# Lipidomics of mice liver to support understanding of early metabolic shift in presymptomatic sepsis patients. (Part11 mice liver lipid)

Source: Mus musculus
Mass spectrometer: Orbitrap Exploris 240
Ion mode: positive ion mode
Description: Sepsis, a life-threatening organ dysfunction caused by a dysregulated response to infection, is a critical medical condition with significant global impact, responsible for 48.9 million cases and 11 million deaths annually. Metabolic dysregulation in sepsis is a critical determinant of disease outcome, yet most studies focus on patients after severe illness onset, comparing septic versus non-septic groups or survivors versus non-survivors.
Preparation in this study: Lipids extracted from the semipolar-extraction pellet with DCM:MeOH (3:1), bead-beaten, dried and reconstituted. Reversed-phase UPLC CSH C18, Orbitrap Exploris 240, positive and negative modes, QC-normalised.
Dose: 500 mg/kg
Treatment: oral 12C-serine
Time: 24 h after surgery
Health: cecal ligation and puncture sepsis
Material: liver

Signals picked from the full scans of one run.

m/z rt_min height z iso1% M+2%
653.467 13.65 3.5e5 - - -
682.486 13.65 2.2e5 - - -
721.453 13.65 2.1e5 - - -
1190.313 13.66 5.5e5 1 98 75
678.567 13.66 4.2e5 1 46 -
659.484 13.66 3.8e5 - - -
520.333 13.66 1.4e5 - - -
720.532 13.66 1.4e5 - - -
684.240 13.67 3.3e5 1 70 64
719.559 13.67 2.8e5 - - -
742.633 13.67 2.4e5 - - -
759.569 13.67 2.2e5 - - -
798.697 13.67 1.6e5 - - -
701.526 13.67 1.5e5 - - -
742.282 13.68 3.9e5 - - -
743.282 13.68 3.1e5 1 73 -
964.780 13.68 2.9e5 - - -
714.602 13.68 2.3e5 - - -
1132.273 13.68 1.7e5 1 93 -
313.274 13.69 7.4e5 1 26 -
1387.194 13.69 3.1e5 1 106 91
1443.256 13.69 2.4e5 1 110 80
804.489 13.69 1.9e5 - - -
425.363 13.69 1.5e5 - - -
476.306 13.69 1.4e5 - - -
595.530 13.70 1.0e6 1 33 -
668.617 13.70 8.9e5 1 59 -
679.482 13.70 5.5e5 - - -
842.663 13.70 4.3e5 - - -
675.470 13.70 2.8e5 - - -
747.469 13.70 2.6e5 - - -
1229.011 13.70 2.4e5 - - -
1386.193 13.70 2.2e5 - - -
815.455 13.70 1.8e5 1 67 -
543.340 13.70 1.7e5 - - -
1251.282 13.70 1.6e5 - - -
1442.256 13.70 1.5e5 - - -
702.490 13.70 1.4e5 - - -
1262.049 13.71 7.9e5 1 114 -
760.644 13.71 2.6e5 - - -
686.550 13.71 2.4e5 - - -
732.615 13.71 2.2e5 - - -
992.812 13.71 1.7e5 - - -
791.583 13.71 1.5e5 - - -
753.485 13.71 1.4e5 - - -
704.619 13.73 1.4e6 1 53 -
704.582 13.73 6.7e5 1 44 -
1352.205 13.73 4.7e5 1 104 -
718.634 13.73 3.3e5 1 50 -
613.462 13.73 3.3e5 - - -
688.585 13.73 2.9e5 - - -
746.630 13.73 2.3e5 1 50 -
341.305 13.73 2.2e5 - - -
781.582 13.73 2.1e5 2 82 -
892.678 13.73 1.9e5 - - -
729.499 13.73 1.6e5 - - -
1034.678 13.73 1.6e5 - - -
722.528 13.74 1.4e6 - - -
1238.049 13.74 1.0e6 1 90 38
1288.066 13.74 3.2e5 1 108 -
1296.143 13.74 3.2e5 1 113 -
716.639 13.74 2.0e5 - - -
639.659 13.74 1.5e5 - - -
672.411 13.74 1.4e5 - - -
698.593 13.74 1.3e5 - - -
693.566 13.75 1.4e6 1 48 13
866.663 13.75 2.4e5 1 51 -
764.639 13.75 2.3e5 1 47 -
653.572 13.75 2.1e5 - - -
889.232 13.75 2.1e5 - - -
691.507 13.75 1.5e5 - - -
1264.064 13.76 1.4e6 1 78 41
339.289 13.76 1.1e6 1 16 -
603.534 13.76 1.0e6 1 37 -
621.546 13.76 7.0e5 1 37 -
981.334 13.76 5.5e5 1 83 48
694.634 13.76 5.5e5 1 46 -
711.515 13.76 5.5e5 1 42 -
980.333 13.76 5.4e5 - - -
688.611 13.76 4.6e5 - - -
952.304 13.76 4.2e5 1 93 96
705.496 13.76 4.1e5 1 70 -
967.319 13.76 4.1e5 - - -
839.621 13.76 2.9e5 - - -
701.486 13.76 2.8e5 - - -
728.498 13.76 2.4e5 - - -
965.784 13.76 2.2e5 - - -
931.224 13.76 1.8e5 - - -
396.332 13.76 1.7e5 - - -
523.451 13.76 1.6e5 - - -
730.656 13.76 1.4e5 - - -
945.200 13.76 1.4e5 - - -
1239.176 13.77 9.4e5 - - -
890.233 13.77 2.1e5 - - -
1194.315 13.77 1.5e5 1 60 -
769.596 13.77 1.4e5 - - -
214.918 13.77 1.4e5 - - -
327.202 13.77 1.3e5 - - -
746.326 13.78 5.2e5 1 26 -
725.397 13.78 2.1e5 - - -
1242.173 13.78 1.7e5 - - -
1116.319 13.78 1.6e5 - - -
936.568 13.78 1.4e5 - - -
1059.256 13.79 3.0e5 1 68 44
1058.257 13.79 2.5e5 - - -
658.553 13.80 8.7e5 1 42 12
774.601 13.80 4.6e5 1 45 -
679.673 13.80 4.3e5 1 52 -
868.681 13.80 2.6e5 1 55 -
790.654 13.80 1.6e5 - - -
576.571 13.81 1.3e6 1 42 -
667.671 13.81 1.1e6 1 43 10
632.538 13.81 4.3e5 1 46 -
653.656 13.81 2.1e5 - - -
796.580 13.81 1.4e5 - - -
1087.160 13.82 4.1e5 1 95 62
1086.161 13.82 3.4e5 - - -
566.549 13.82 2.2e5 - - -
639.639 13.82 2.1e5 - - -
837.681 13.82 1.9e5 1 49 -
792.670 13.82 1.8e5 - - -
368.425 13.82 1.6e5 - - -
798.594 13.82 1.5e5 - - -
800.617 13.82 1.4e5 - - -
815.700 13.83 1.5e6 1 47 16
1236.176 13.83 1.2e6 1 116 -
1176.210 13.83 1.2e6 1 117 -
1292.239 13.83 8.5e5 1 120 -
1240.175 13.83 7.0e5 1 50 -
1232.272 13.83 6.8e5 1 119 -
1076.287 13.83 6.0e5 - - -
848.637 13.83 3.0e5 1 47 -
1278.221 13.83 2.3e5 1 123 -
1206.237 13.83 2.1e5 1 60 -
1144.221 13.83 1.9e5 - - -
1204.238 13.83 1.5e5 1 102 -
1218.254 13.83 1.3e5 1 119 108
1264.204 13.85 3.4e5 1 114 91
950.803 13.85 3.1e5 1 73 -
927.727 13.85 1.9e5 1 70 -
766.656 13.85 1.9e5 - - -
337.274 13.85 1.6e5 - - -
341.305 13.85 1.5e5 - - -
1291.084 13.85 1.4e5 - - -
692.619 13.86 8.4e5 1 47 -
706.634 13.86 5.9e5 1 45 -
822.622 13.86 2.0e5 - - -
590.550 13.86 1.6e5 - - -
756.634 13.86 1.5e5 - - -
629.553 13.86 1.5e5 - - -
789.684 13.87 6.1e5 1 43 -
1082.255 13.87 3.5e5 1 90 87
922.771 13.87 2.4e5 1 65 -
955.758 13.87 2.1e5 1 70 -
978.833 13.87 1.7e5 1 79 -
1445.377 13.87 1.5e5 - - -
698.255 13.88 8.3e5 1 70 53
705.689 13.88 4.3e5 1 47 -
691.672 13.88 1.6e5 - - -
684.570 13.89 8.3e5 1 44 -
658.555 13.90 3.6e5 - - -
282.905 13.90 2.0e5 - - -
827.699 13.91 3.9e5 1 59 -
745.549 13.91 2.9e5 - - -
725.533 13.91 2.3e5 - - -
283.175 13.91 2.2e5 - - -
748.545 13.91 2.1e5 - - -
350.892 13.91 1.9e5 - - -
824.617 13.91 1.9e5 - - -
774.564 13.91 1.8e5 - - -
1116.334 13.91 1.6e5 - - -
1074.287 13.92 1.4e6 1 65 70
723.531 13.92 9.5e5 - - -
1261.373 13.92 7.6e5 - - -
203.086 13.92 6.2e5 - - -
1241.271 13.92 6.0e5 1 121 -
1130.347 13.92 5.3e5 1 110 93
1247.357 13.92 4.8e5 - - -
1221.530 13.92 4.6e5 - - -
702.413 13.92 4.4e5 - - -
610.184 13.92 2.9e5 - - -
1134.343 13.92 2.6e5 - - -
936.749 13.92 2.2e5 - - -
388.254 13.92 2.1e5 - - -
572.437 13.92 2.1e5 - - -
514.395 13.92 2.0e5 - - -
628.195 13.92 2.0e5 - - -
227.448 13.92 2.0e5 - - -
720.537 13.92 1.6e5 - - -
445.120 13.92 1.5e5 - - -
611.628 13.92 1.5e5 - - -
823.666 13.93 1.5e6 1 42 14
1190.313 13.93 5.5e5 1 100 74
1134.254 13.93 4.5e5 1 102 101
1117.243 13.93 4.3e5 1 69 71
1116.244 13.93 3.1e5 - - -
359.028 13.93 2.9e5 - - -
891.653 13.93 2.6e5 - - -
885.640 13.93 2.4e5 - - -
611.185 13.93 2.3e5 - - -
